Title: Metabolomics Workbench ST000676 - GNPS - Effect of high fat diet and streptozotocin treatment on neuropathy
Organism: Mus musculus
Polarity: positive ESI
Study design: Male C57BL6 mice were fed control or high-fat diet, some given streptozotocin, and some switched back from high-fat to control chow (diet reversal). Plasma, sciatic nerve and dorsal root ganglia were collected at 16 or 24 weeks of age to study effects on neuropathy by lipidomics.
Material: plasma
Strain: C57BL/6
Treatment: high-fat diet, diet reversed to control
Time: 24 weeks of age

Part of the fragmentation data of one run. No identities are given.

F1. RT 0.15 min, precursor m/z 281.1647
281.1643  273
207.0912  193
206.0887  69
205.0832  46
151.0267  999
150.0258  768
149.0226  506

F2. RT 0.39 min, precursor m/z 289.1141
289.1140  999
245.1224  19
230.8186  15
207.1125  15
207.0128  173
206.9790  137
191.0420  33
190.8222  17
172.8551  32
170.8524  24
138.9372  42
124.9233  19
116.8888  35
114.8929  319
112.8953  357
105.0030  296
96.9208  24
87.9765  16
61.9997  32

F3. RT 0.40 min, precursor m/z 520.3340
503.2907  277
459.9146  210
438.9620  190
438.1707  440
422.1533  220
422.1219  264
422.0963  209
421.9244  313
400.1170  254
356.0418  999
340.0227  201
316.9268  200
302.0722  277
294.8787  280
292.8765  285
286.7996  221
278.8945  188
274.0346  204
257.9745  617
242.0730  316
242.0020  209
220.9447  242
192.0397  640
166.9528  187
136.9371  291
116.8863  192
114.8936  544
112.8965  976

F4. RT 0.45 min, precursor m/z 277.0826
277.0829  999
195.0421  26
157.0525  19
136.9403  25
112.8963  445
96.9229  24

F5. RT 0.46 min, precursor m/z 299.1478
282.1436  595
281.1443  41
243.0660  98
239.0450  59
187.0014  213
165.0748  477
147.0659  213
136.0839  274
135.0800  999
135.0038  151
130.9392  237
129.0555  297
120.9695  42
119.0826  47
111.0435  92
108.0899  88
107.0857  287
105.0714  46
96.9533  49
91.0564  68
85.0265  49
83.0512  85
81.0338  44
69.0353  183

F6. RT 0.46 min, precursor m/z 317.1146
317.1144  999
256.9806  21
234.9166  106
218.9430  280
136.9398  534

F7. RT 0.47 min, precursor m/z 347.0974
347.0983  630
287.0764  819
120.9658  999

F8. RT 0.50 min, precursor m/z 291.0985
291.0970  999
273.1534  39
256.1617  23
249.1527  18
231.1053  27
231.0409  13
192.9099  12
133.0668  25
133.0538  7
112.8960  6
71.0586  10
64.9822  9

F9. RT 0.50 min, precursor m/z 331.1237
331.1244  917
271.1025  999
104.9926  970

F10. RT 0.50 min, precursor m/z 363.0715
363.0704  256
346.0183  82
303.0504  307
136.9398  999

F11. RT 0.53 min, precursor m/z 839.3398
839.3384  120
453.1658  999
425.1347  684

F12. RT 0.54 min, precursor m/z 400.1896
400.1898  999
383.2100  45
383.1858  63
383.1648  54
383.0341  27
365.2546  26
365.1980  26
365.1654  53
338.0568  25
318.1288  192
318.1123  120
317.1237  33
271.1088  68
239.1353  28
231.0796  52
217.1737  20
215.1257  20
191.1148  57
179.0669  83
174.0953  36
141.0921  122
135.0803  32
129.0577  29
127.0748  36
123.1146  38
123.0070  20
109.1110  62
57.0370  47

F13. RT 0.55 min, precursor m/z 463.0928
463.0934  999
446.1778  59
446.1234  98
418.9155  76
418.2251  152
403.1776  112
403.1102  84
401.0536  37
401.0164  221
381.1718  54
381.1566  18
381.1222  54
362.0545  53
360.1208  18
343.0313  103
317.1052  141
272.9793  46
237.0875  115
176.8652  49
162.9553  53
147.0636  45

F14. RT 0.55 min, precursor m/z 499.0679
455.0212  45
425.1344  999
273.0596  59
112.8943  104
59.0623  42

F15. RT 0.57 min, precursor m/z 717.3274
453.1664  999
439.1992  91
438.1994  89
437.1906  274

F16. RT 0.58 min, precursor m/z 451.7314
435.1801  999
378.1550  621

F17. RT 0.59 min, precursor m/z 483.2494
483.2487  999
466.1862  94
434.1596  44
425.2567  14
425.1367  79
423.2479  14
423.0841  41
423.0548  38
415.2465  12
415.2044  170
410.0408  19
388.2002  14
353.0011  9
332.1391  17
281.1431  27
277.0967  12
135.0846  27
119.0863  91
111.0429  10
97.0774  45
69.0469  205

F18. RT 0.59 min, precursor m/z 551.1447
551.1402  122
453.1677  999

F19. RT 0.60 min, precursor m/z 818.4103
818.4112  264
432.2383  513
415.2117  999
404.2067  183
387.1800  292
281.1380  55
119.0857  96

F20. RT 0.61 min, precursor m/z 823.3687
823.3652  344
437.1934  999
409.1626  288

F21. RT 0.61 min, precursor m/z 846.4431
846.4410  215
432.2371  698
415.2105  999
397.2014  82
295.1175  75
281.1383  198
135.0802  84
119.0853  174

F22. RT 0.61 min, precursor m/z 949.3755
949.3741  353
889.3502  94
867.3632  50
535.1649  347
453.1672  999
437.1887  54

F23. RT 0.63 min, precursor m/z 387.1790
387.1828  999
369.2071  32
331.1309  198
267.1248  49
175.0161  61
121.0649  111
105.0708  664

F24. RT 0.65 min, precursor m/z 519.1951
519.1960  164
459.1709  48
437.1931  999

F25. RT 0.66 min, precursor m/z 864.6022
864.6069  82
804.2230  82
478.1748  63
455.1750  77
454.1699  77
453.1634  377
450.3109  61
450.2648  317
450.2394  77
449.2314  281
448.2454  77
438.1948  68
437.1869  76
434.2761  75
434.2440  378
433.2641  73
433.2401  761
432.2363  677
432.1992  191
417.2339  219
417.2164  317
416.2134  916
415.2099  999
298.1314  62
297.1319  213
281.1401  109
133.0727  83
119.0835  112

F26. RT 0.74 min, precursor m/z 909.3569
909.3581  453
495.1546  999
453.1658  64
437.1938  665

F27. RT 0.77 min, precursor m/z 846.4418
846.4417  119
432.2376  339
415.2109  999
397.2013  45
281.1385  126
135.0803  49
119.0855  108

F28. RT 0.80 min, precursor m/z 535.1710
535.1680  304
475.1501  160
453.1673  999
437.1928  98

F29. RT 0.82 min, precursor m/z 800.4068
800.4150  316
432.2367  298
415.2124  999
386.2088  319
369.1830  565
313.1197  108
281.1385  54
119.0858  81

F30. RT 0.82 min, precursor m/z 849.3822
453.1667  91
437.1926  379
435.2466  124
435.1624  999
434.2432  234
433.2409  213
432.2373  105
418.2201  424
417.2182  835
416.2156  841
415.2108  424
282.1401  43
281.1381  49
120.0891  59
119.0859  125

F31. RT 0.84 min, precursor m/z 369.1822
369.1815  858
313.1211  999
257.0579  115
175.0160  55
173.0953  52
83.0490  89

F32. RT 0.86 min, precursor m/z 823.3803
823.3768  787
455.1699  128
454.1713  68
453.1670  124
439.1983  73
438.1968  101
437.1929  999
409.1670  383
408.1862  75
407.1801  52

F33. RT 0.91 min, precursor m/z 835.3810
437.1922  968
421.2111  999
420.1880  81

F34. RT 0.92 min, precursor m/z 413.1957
413.1955  999
397.1951  36
395.1916  75
279.1250  591
263.1299  147
151.0743  50
135.0816  43
133.0654  694
119.0861  57
115.0772  35
111.0451  40
107.0866  29
105.0718  41
83.0500  31

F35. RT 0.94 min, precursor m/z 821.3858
821.3852  487
453.1665  184
437.1942  999
407.1831  734

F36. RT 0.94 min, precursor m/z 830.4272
830.4333  545
432.2400  328
417.2298  56
416.2231  509
415.2140  999
414.2228  85
399.1948  869
398.2032  158
397.2113  57
397.1900  50
343.1258  48
281.1403  77
119.0857  112

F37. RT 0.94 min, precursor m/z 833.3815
833.3889  460
437.1934  393
435.1576  68
419.1836  999

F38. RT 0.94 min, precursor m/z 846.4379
846.4438  206
432.2397  348
415.2122  999
281.1392  66
119.0855  73

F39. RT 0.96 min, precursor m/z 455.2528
455.2515  999
453.7322  17
59.0631  380

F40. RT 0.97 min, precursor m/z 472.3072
455.3355  67
455.2410  101
455.1964  43
437.2446  155
437.2231  61
427.2126  98
321.1675  82
303.1585  256
251.1308  58
153.0907  112
133.0666  95
119.0850  57
88.1132  999
88.0778  55
74.0982  95
59.0616  43

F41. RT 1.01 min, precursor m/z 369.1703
352.2355  42
352.1668  132
333.2876  41
313.1158  242
309.1682  60
308.9624  84
278.0896  108
266.9775  180
235.1084  78
219.1436  104
219.1003  292
201.1292  100
193.0605  83
183.1143  153
173.0960  999
171.1120  44
164.9509  89
159.1157  46
158.0710  181
157.0998  42
151.0744  42
145.0973  262
133.0635  589
119.0838  91
105.0702  85

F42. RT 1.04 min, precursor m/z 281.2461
281.2470  250
263.2308  60
245.2257  72
207.0895  174
206.0913  76
205.0878  57
151.0278  999
150.0260  762
149.0229  538
135.0804  53
133.0644  85
123.0326  43
121.0282  47
57.0707  42

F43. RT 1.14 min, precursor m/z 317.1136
317.1173  999
300.2601  396
299.2547  32
282.2516  653
281.2418  69
264.2534  46
264.2361  117
256.9619  117
254.2564  73
246.2270  86
176.1438  30
155.1410  47
141.1272  31

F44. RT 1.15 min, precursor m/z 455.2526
455.2559  999
59.0627  381

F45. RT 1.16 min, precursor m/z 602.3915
602.3947  180
544.3406  999
184.0734  331

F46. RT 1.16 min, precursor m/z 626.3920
626.3947  164
568.3401  999
550.3300  57
184.0727  192

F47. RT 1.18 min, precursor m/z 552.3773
552.3745  159
494.3236  999
476.3132  71
184.0721  112

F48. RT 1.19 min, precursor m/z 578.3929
578.3894  189
520.3386  999
184.0723  327

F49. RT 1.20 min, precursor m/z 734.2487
734.2426  115
674.2251  188
616.1724  999

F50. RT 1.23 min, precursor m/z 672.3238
672.3256  887
655.3149  547
612.3116  100
599.2555  134
590.3212  999
544.3403  49
543.2026  62
531.2489  300
509.2064  218

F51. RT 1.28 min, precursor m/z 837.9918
837.9807  584
590.3233  530
566.3207  999
542.3217  457
531.2412  158
507.2465  192
483.2475  98
146.9865  48
